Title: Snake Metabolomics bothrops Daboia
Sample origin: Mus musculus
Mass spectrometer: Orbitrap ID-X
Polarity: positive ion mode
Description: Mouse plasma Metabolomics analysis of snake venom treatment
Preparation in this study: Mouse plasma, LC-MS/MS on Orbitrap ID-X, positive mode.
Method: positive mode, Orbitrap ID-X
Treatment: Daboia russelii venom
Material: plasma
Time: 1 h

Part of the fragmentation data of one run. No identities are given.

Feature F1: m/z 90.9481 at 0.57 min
STRONG [>30%]: m/z 72.9373,90.9479
MEDIUM [10-30%]: m/z 55.9346
WEAK [<10%]: m/z 57.9350,58.9429,59.9305,63.0223,65.0387

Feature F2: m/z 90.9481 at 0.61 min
STRONG [>30%]: m/z 72.9374,90.9479
MEDIUM [10-30%]: m/z 55.9346
WEAK [<10%]: m/z 57.9350

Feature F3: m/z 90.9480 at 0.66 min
STRONG [>30%]: m/z 72.9373,90.9479
MEDIUM [10-30%]: m/z 55.9346
WEAK [<10%]: m/z 57.9350

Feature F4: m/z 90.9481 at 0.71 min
STRONG [>30%]: m/z 72.9374,90.9479
MEDIUM [10-30%]: m/z 55.9346

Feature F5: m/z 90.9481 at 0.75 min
STRONG [>30%]: m/z 72.9374,90.9480
MEDIUM [10-30%]: m/z 55.9346

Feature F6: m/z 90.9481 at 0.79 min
STRONG [>30%]: m/z 72.9374,90.9479
MEDIUM [10-30%]: m/z 55.9346
WEAK [<10%]: m/z 65.0389

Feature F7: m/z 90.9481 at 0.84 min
STRONG [>30%]: m/z 72.9374,90.9480
MEDIUM [10-30%]: m/z 55.9346
WEAK [<10%]: m/z 57.9351

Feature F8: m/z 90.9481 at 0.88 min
STRONG [>30%]: m/z 72.9373,90.9479
MEDIUM [10-30%]: m/z 55.9346
WEAK [<10%]: m/z 65.0388

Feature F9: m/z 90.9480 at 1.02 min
STRONG [>30%]: m/z 72.9374,90.9479
MEDIUM [10-30%]: m/z 55.9346
WEAK [<10%]: m/z 65.0387

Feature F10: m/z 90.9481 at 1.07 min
STRONG [>30%]: m/z 72.9374,90.9479
MEDIUM [10-30%]: m/z 55.9346

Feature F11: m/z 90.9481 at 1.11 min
STRONG [>30%]: m/z 72.9374,90.9479
MEDIUM [10-30%]: m/z 55.9346

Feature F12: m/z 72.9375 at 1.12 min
STRONG [>30%]: m/z 55.9346,72.9374
MEDIUM [10-30%]: m/z 70.9420
WEAK [<10%]: m/z 53.9393,55.0545,58.2013,61.3700

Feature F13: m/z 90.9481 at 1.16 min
STRONG [>30%]: m/z 72.9374,90.9479
MEDIUM [10-30%]: m/z 55.9346

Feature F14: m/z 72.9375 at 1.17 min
STRONG [>30%]: m/z 55.9346,72.9373
MEDIUM [10-30%]: m/z 55.0544,70.9420
WEAK [<10%]: m/z 53.5088,53.9392,54.9471,56.8056,57.8621

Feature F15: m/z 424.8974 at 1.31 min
STRONG [>30%]: m/z 90.9769,220.9347,288.9222

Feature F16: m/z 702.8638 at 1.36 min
STRONG [>30%]: m/z 90.9770,158.9643,226.9520,362.9268
MEDIUM [10-30%]: m/z 430.9143
WEAK [<10%]: m/z 294.9396,498.9017

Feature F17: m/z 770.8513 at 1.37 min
STRONG [>30%]: m/z 90.9770,158.9643,226.9518,362.9267
MEDIUM [10-30%]: m/z 430.9141
WEAK [<10%]: m/z 294.9395,498.9015,566.8889

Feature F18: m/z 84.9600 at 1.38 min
STRONG [>30%]: m/z 56.9650
MEDIUM [10-30%]: m/z 84.9599

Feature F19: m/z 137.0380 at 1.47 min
STRONG [>30%]: m/z 137.0380
WEAK [<10%]: m/z 59.0338,70.9701,81.9558,94.0654,110.0603

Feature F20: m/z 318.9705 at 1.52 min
STRONG [>30%]: m/z 80.9481,203.0530
MEDIUM [10-30%]: m/z 138.9067,203.0156
WEAK [<10%]: m/z 87.9772,105.0037,164.9302

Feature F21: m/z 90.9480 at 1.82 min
STRONG [>30%]: m/z 72.9373,90.9479
MEDIUM [10-30%]: m/z 55.9346
WEAK [<10%]: m/z 52.0455

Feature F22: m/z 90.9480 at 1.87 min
STRONG [>30%]: m/z 72.9374,90.9480
MEDIUM [10-30%]: m/z 55.9346
WEAK [<10%]: m/z 74.0670

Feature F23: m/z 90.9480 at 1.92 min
STRONG [>30%]: m/z 72.9373,90.9479
MEDIUM [10-30%]: m/z 55.9345
WEAK [<10%]: m/z 58.9306

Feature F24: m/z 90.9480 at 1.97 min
STRONG [>30%]: m/z 72.9373,90.9479
MEDIUM [10-30%]: m/z 55.9346
WEAK [<10%]: m/z 55.9553,66.0040,75.0546

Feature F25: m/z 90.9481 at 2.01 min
STRONG [>30%]: m/z 72.9373,90.9479
MEDIUM [10-30%]: m/z 55.9346
WEAK [<10%]: m/z 57.8910,57.9632,88.9302

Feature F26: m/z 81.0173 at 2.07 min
STRONG [>30%]: m/z 65.9938,81.0173
MEDIUM [10-30%]: m/z 63.0066
WEAK [<10%]: m/z 64.0145,64.9859

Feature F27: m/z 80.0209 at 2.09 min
STRONG [>30%]: m/z 63.9979,64.9974,65.0013,80.0210,80.0248
MEDIUM [10-30%]: m/z 62.0142,63.0221
WEAK [<10%]: m/z 62.0103,62.9901,63.0181

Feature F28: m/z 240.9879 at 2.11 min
STRONG [>30%]: m/z 84.9600,180.9845
MEDIUM [10-30%]: m/z 102.9706,162.9740
WEAK [<10%]: m/z 56.9651,120.9811,134.9791,198.9953

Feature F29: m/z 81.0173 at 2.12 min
STRONG [>30%]: m/z 65.9938,81.0173
MEDIUM [10-30%]: m/z 63.0066
WEAK [<10%]: m/z 64.0145,64.9859

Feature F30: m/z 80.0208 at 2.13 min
STRONG [>30%]: m/z 63.9979,64.9974,65.0013,80.0210,80.0248
MEDIUM [10-30%]: m/z 62.0142,63.0220
WEAK [<10%]: m/z 62.0103,62.9901,63.0181

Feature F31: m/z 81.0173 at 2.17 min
STRONG [>30%]: m/z 65.9938,81.0173
MEDIUM [10-30%]: m/z 63.0067
WEAK [<10%]: m/z 64.0145,64.9859

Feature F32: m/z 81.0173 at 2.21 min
STRONG [>30%]: m/z 65.9938,81.0172
MEDIUM [10-30%]: m/z 63.0066
WEAK [<10%]: m/z 64.0145,64.9859

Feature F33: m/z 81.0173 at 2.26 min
STRONG [>30%]: m/z 65.9937,81.0172
MEDIUM [10-30%]: m/z 63.0066
WEAK [<10%]: m/z 64.0145,64.9859

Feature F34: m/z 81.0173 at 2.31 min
STRONG [>30%]: m/z 65.9937,81.0172
MEDIUM [10-30%]: m/z 63.0067
WEAK [<10%]: m/z 64.0145,64.9859

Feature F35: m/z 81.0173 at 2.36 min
STRONG [>30%]: m/z 65.9938,81.0173
MEDIUM [10-30%]: m/z 63.0067
WEAK [<10%]: m/z 64.0145,64.9859

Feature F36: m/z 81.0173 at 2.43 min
STRONG [>30%]: m/z 65.9937,81.0172
MEDIUM [10-30%]: m/z 63.0066
WEAK [<10%]: m/z 64.0145,64.9859

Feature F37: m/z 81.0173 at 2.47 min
STRONG [>30%]: m/z 65.9938,81.0173
MEDIUM [10-30%]: m/z 63.0067
WEAK [<10%]: m/z 64.0145,64.9860

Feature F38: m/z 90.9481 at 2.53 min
STRONG [>30%]: m/z 72.9374,90.9479
MEDIUM [10-30%]: m/z 55.9346
WEAK [<10%]: m/z 57.9348,85.8699,88.1001

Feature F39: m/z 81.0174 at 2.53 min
STRONG [>30%]: m/z 65.9938,81.0173
MEDIUM [10-30%]: m/z 63.0067
WEAK [<10%]: m/z 64.0145,64.9860

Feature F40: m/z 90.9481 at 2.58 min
STRONG [>30%]: m/z 72.9373,90.9479
MEDIUM [10-30%]: m/z 55.9345
